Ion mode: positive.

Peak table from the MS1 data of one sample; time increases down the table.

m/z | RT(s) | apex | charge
454.388 | 432 | 2.4e3 | 1
343.286 | 432 | 5.2e3 | -
400.272 | 432 | 3.3e3 | -
383.278 | 432 | 3.1e3 | -
409.165 | 433 | 1.1e4 | 1
471.137 | 433 | 7.2e3 | 1
489.114 | 433 | 3.3e3 | -
426.154 | 433 | 2.9e3 | -
247.167 | 433 | 2.7e3 | -
473.167 | 433 | 2.3e3 | -
267.210 | 433 | 7.5e3 | 1
357.145 | 433 | 4.7e3 | -
400.304 | 433 | 3.2e3 | -
489.108 | 433 | 3.2e3 | -
727.357 | 433 | 2.6e3 | -
347.195 | 433 | 1.4e4 | 1
734.561 | 433 | 4.0e3 | -
356.147 | 433 | 3.6e3 | -
422.727 | 433 | 2.9e3 | 1
781.548 | 433 | 2.5e3 | -
695.455 | 433 | 3.3e3 | 1
727.565 | 433 | 3.1e3 | 1
781.558 | 433 | 2.8e3 | -
832.582 | 433 | 2.5e3 | -
751.393 | 434 | 2.1e4 | 1
461.234 | 434 | 1.1e4 | 1
445.267 | 434 | 6.6e3 | 1
550.282 | 434 | 6.3e3 | -
253.652 | 434 | 5.5e3 | -
259.170 | 434 | 5.4e3 | -
485.303 | 434 | 5.3e3 | 2
484.251 | 434 | 4.8e3 | -
450.329 | 434 | 4.6e3 | 1
300.289 | 434 | 3.8e3 | -
506.294 | 434 | 3.2e3 | -
730.464 | 434 | 2.8e3 | -
567.271 | 434 | 2.8e3 | -
197.119 | 434 | 1.7e4 | 2
439.236 | 434 | 1.6e4 | 1
355.283 | 434 | 1.6e4 | -
490.326 | 434 | 1.5e4 | 1
466.720 | 434 | 1.4e4 | -
294.315 | 434 | 1.4e4 | 1
245.227 | 434 | 1.1e4 | -
522.248 | 434 | 9.9e3 | -
377.266 | 434 | 8.6e3 | 1
429.782 | 434 | 6.4e3 | 2
524.249 | 434 | 5.0e3 | -
448.319 | 434 | 3.4e3 | -
534.301 | 434 | 3.2e3 | 1
502.260 | 434 | 3.2e3 | -
206.107 | 434 | 3.1e3 | -
392.288 | 434 | 2.9e3 | -
486.308 | 434 | 2.7e3 | 2
572.262 | 434 | 2.7e3 | -
261.646 | 434 | 2.6e3 | -
456.227 | 434 | 2.5e3 | -
423.260 | 434 | 4.3e3 | 1
319.194 | 434 | 4.0e3 | -
312.324 | 434 | 3.8e3 | 1
189.131 | 434 | 3.5e3 | -
273.667 | 435 | 8.4e3 | 2
733.402 | 435 | 8.2e3 | 1
441.779 | 435 | 4.0e3 | -
386.258 | 435 | 3.7e3 | 2
507.334 | 435 | 3.0e3 | 2
592.331 | 435 | 3.0e3 | -
287.236 | 435 | 1.3e4 | 1
201.129 | 435 | 3.4e3 | 2
463.240 | 436 | 1.8e4 | 1
274.673 | 436 | 1.6e4 | 2
343.194 | 436 | 8.7e3 | 1
510.622 | 436 | 6.4e3 | -
594.344 | 436 | 4.7e3 | 1
269.227 | 436 | 4.4e3 | -
417.234 | 436 | 3.8e3 | 1
447.260 | 436 | 3.1e3 | -
480.226 | 436 | 3.0e3 | -
473.301 | 436 | 2.7e3 | -
463.812 | 436 | 2.7e3 | -
163.098 | 436 | 2.3e3 | -
437.193 | 436 | 4.0e3 | -
184.072 | 436 | 3.5e3 | -
374.302 | 436 | 3.3e3 | -
445.121 | 436 | 3.2e3 | -
282.281 | 436 | 3.1e3 | -
435.205 | 436 | 2.4e3 | -
485.112 | 436 | 1.4e4 | 1
746.581 | 436 | 3.9e3 | -
427.303 | 437 | 4.2e3 | -
472.359 | 437 | 2.7e3 | -
317.180 | 438 | 1.2e4 | 1
335.151 | 438 | 8.3e3 | -
273.914 | 438 | 2.8e3 | -
239.966 | 438 | 2.8e3 | -
166.104 | 438 | 2.8e3 | -
478.388 | 438 | 9.0e3 | 1
406.263 | 438 | 3.8e3 | -
445.334 | 438 | 3.2e3 | -
400.272 | 438 | 3.0e3 | -
301.201 | 438 | 2.8e3 | -
516.390 | 438 | 2.4e3 | -
752.529 | 438 | 2.8e3 | -
751.412 | 439 | 7.2e3 | -
472.366 | 439 | 3.0e3 | -
514.326 | 439 | 6.6e3 | -
494.357 | 439 | 4.0e3 | -
400.304 | 439 | 3.5e3 | -
493.323 | 440 | 1.4e4 | -
189.130 | 440 | 1.3e4 | 2
507.217 | 440 | 8.6e3 | 1
523.188 | 440 | 8.0e3 | -
461.217 | 440 | 6.0e3 | -
265.253 | 440 | 5.9e3 | -
539.159 | 440 | 5.9e3 | -
541.163 | 440 | 4.7e3 | 1
524.204 | 440 | 3.9e3 | -
131.000 | 440 | 2.6e3 | -
404.201 | 440 | 2.5e3 | -
163.147 | 440 | 2.4e3 | -
456.225 | 440 | 1.8e4 | 1
536.408 | 440 | 1.6e4 | -
393.229 | 440 | 1.5e4 | 1
366.269 | 440 | 1.3e4 | 2
206.107 | 440 | 1.2e4 | 2
411.204 | 440 | 1.1e4 | 1
551.396 | 440 | 1.0e4 | 2
360.221 | 440 | 7.6e3 | -
534.391 | 440 | 7.1e3 | 1
383.244 | 440 | 6.9e3 | 2
548.403 | 440 | 6.4e3 | 2
576.909 | 440 | 5.4e3 | 1
207.104 | 440 | 5.3e3 | 2
746.580 | 440 | 5.1e3 | -
538.343 | 440 | 3.6e3 | -
589.914 | 440 | 3.4e3 | 2
303.661 | 440 | 3.1e3 | 2
540.172 | 440 | 3.1e3 | -
384.245 | 440 | 3.0e3 | -
190.130 | 440 | 2.7e3 | -
365.200 | 440 | 2.7e3 | -
175.147 | 440 | 2.4e3 | -
479.189 | 441 | 4.0e3 | 1
281.247 | 441 | 2.9e3 | -
558.393 | 441 | 2.8e3 | -
671.454 | 441 | 2.8e3 | -
402.218 | 441 | 2.6e3 | 2
399.260 | 441 | 3.6e3 | -
406.303 | 441 | 3.6e3 | -
427.284 | 441 | 1.6e4 | -
354.286 | 442 | 3.5e3 | -
311.255 | 442 | 2.8e3 | -
508.433 | 442 | 6.7e3 | 1
340.393 | 442 | 5.0e3 | -
359.236 | 442 | 2.4e3 | -
326.305 | 443 | 2.4e3 | -
299.256 | 443 | 3.9e3 | 1
273.914 | 443 | 2.6e3 | -
472.365 | 444 | 4.1e3 | -
145.954 | 444 | 2.9e3 | -
361.233 | 444 | 1.3e4 | 1
143.959 | 444 | 6.9e3 | -
305.247 | 444 | 3.4e3 | -
400.271 | 444 | 3.2e3 | -
273.917 | 444 | 2.8e3 | -
186.981 | 444 | 4.1e3 | -
337.104 | 444 | 3.2e3 | -
516.384 | 444 | 2.8e3 | 1
584.429 | 444 | 2.6e3 | -
91.008 | 444 | 2.3e3 | -
217.104 | 445 | 7.2e3 | -
751.392 | 445 | 5.0e3 | 1
478.328 | 445 | 4.6e3 | 1
118.121 | 445 | 2.0e4 | -
184.985 | 445 | 1.0e4 | -
399.769 | 445 | 7.8e3 | -
744.566 | 445 | 3.7e3 | -
428.335 | 446 | 4.7e3 | -
201.975 | 446 | 3.2e3 | -
258.130 | 446 | 2.7e3 | -
538.386 | 446 | 5.4e3 | 1
400.304 | 446 | 3.9e3 | 1
333.239 | 446 | 3.3e3 | 1
369.186 | 447 | 8.2e3 | 1
308.190 | 447 | 7.8e3 | -
326.164 | 447 | 4.9e3 | -
867.539 | 447 | 4.7e3 | -
399.306 | 447 | 4.1e3 | -
218.151 | 447 | 2.7e3 | -
470.419 | 448 | 6.1e3 | -
536.410 | 448 | 3.7e3 | -
794.604 | 448 | 3.4e3 | 1
515.127 | 448 | 2.5e3 | -
435.180 | 448 | 1.3e4 | 1
806.564 | 448 | 1.2e4 | -
768.580 | 448 | 9.7e3 | -
518.360 | 448 | 9.5e3 | 1
293.224 | 448 | 8.1e3 | 1
727.566 | 448 | 8.0e3 | -
717.415 | 448 | 6.7e3 | 1
